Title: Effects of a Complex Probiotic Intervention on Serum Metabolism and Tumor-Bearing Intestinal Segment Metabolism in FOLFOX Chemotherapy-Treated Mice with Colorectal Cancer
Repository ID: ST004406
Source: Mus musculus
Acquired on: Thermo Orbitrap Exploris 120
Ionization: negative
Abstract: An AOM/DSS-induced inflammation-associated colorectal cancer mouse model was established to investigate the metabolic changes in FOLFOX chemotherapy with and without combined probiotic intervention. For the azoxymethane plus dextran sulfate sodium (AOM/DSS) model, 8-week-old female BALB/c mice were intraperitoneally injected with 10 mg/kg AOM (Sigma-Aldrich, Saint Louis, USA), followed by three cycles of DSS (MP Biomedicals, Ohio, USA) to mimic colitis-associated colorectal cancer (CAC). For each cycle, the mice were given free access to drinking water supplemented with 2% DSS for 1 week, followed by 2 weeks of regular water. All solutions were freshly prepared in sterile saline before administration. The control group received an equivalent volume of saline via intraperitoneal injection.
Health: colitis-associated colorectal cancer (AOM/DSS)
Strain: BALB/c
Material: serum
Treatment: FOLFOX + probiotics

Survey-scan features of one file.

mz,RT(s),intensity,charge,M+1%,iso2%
173.009,216,4.9e4,-,-,-
672.969,216,3.3e4,-,-,-
413.961,216,2.9e4,-,-,-
970.476,216,2.6e4,-,-,-
577.969,216,2.5e4,-,-,-
472.003,216,2.4e4,-,-,-
511.995,216,2.0e4,-,-,-
654.920,217,2.3e4,-,-,-
535.956,217,2.2e4,-,-,-
524.994,217,2.1e4,-,-,-
712.963,217,2.1e4,-,-,-
301.043,218,7.6e4,-,-,-
108.093,218,4.7e4,-,-,-
657.320,219,4.7e5,1,32,-
150.031,219,7.4e4,-,-,-
706.982,219,2.3e4,-,-,-
825.045,219,2.1e4,-,-,-
743.042,220,4.8e4,-,-,-
146.959,220,4.4e4,-,-,-
146.958,220,3.7e4,-,-,-
767.004,220,3.1e4,-,-,-
259.118,220,2.6e4,-,-,-
167.931,220,2.6e4,-,-,-
765.025,220,2.4e4,-,-,-
203.028,220,1.8e5,-,-,-
577.058,220,6.9e4,1,18,-
683.021,220,5.6e4,-,-,-
519.016,220,3.7e4,-,-,-
445.130,220,3.0e4,-,-,-
698.995,220,2.6e4,-,-,-
115.003,221,3.4e5,-,-,-
661.040,221,8.5e4,1,23,-
579.037,221,7.7e4,1,24,-
415.146,221,5.7e4,-,-,-
601.019,221,5.3e4,-,-,-
637.079,221,3.7e4,-,-,-
759.016,221,2.5e4,-,-,-
453.045,221,2.5e4,-,-,-
687.067,221,2.2e4,-,-,-
558.050,221,1.9e4,-,-,-
413.052,222,1.3e5,1,11,-
267.071,222,1.3e5,-,-,-
473.073,222,1.3e5,1,16,-
391.070,222,1.2e5,1,15,-
495.055,222,1.1e5,1,19,-
559.121,222,8.7e4,1,19,-
581.103,222,7.4e4,-,-,-
555.076,222,6.8e4,1,27,-
641.124,222,5.8e4,1,19,-
747.088,222,5.5e4,1,26,-
497.035,222,4.4e4,-,-,-
677.013,222,3.6e4,-,-,-
723.126,222,3.6e4,-,-,-
829.090,222,3.3e4,-,-,-
442.157,222,3.2e4,-,-,-
595.011,222,2.8e4,-,-,-
476.047,222,2.6e4,-,-,-
498.029,222,2.4e4,-,-,-
597.077,222,2.4e4,-,-,-
437.013,222,2.3e4,-,-,-
769.069,222,2.3e4,-,-,-
763.061,222,2.3e4,-,-,-
616.993,222,2.2e4,-,-,-
118.051,223,3.1e5,-,-,-
249.046,223,1.2e5,-,-,-
331.049,223,1.0e5,-,-,-
477.118,223,7.9e4,-,-,-
309.067,223,6.5e4,-,-,-
499.100,223,5.7e4,-,-,-
371.042,223,4.6e4,-,-,-
665.084,223,4.4e4,1,38,-
313.930,223,4.0e4,-,-,-
663.106,223,3.9e4,-,-,-
563.167,223,3.9e4,-,-,-
833.136,223,3.6e4,-,-,-
417.097,223,3.5e4,-,-,-
645.170,223,3.2e4,-,-,-
429.026,223,3.0e4,-,-,-
667.151,223,3.0e4,-,-,-
335.094,223,2.9e4,-,-,-
511.029,223,2.8e4,-,-,-
481.163,223,2.8e4,-,-,-
585.148,223,2.8e4,-,-,-
289.039,223,2.7e4,-,-,-
416.026,223,2.3e4,-,-,-
439.079,223,2.2e4,-,-,-
583.082,223,2.1e4,-,-,-
395.115,223,7.2e4,-,-,-
347.023,223,2.5e4,-,-,-
298.113,224,3.7e5,-,-,-
215.032,224,1.1e5,-,-,-
109.040,224,5.2e4,-,-,-
283.255,224,5.1e4,-,-,-
115.040,224,5.1e4,-,-,-
570.214,224,5.0e4,-,-,-
283.028,224,4.6e4,-,-,-
309.279,224,4.4e4,-,-,-
754.135,224,3.9e4,-,-,-
567.055,224,2.8e4,-,-,-
126.019,224,2.5e4,-,-,-
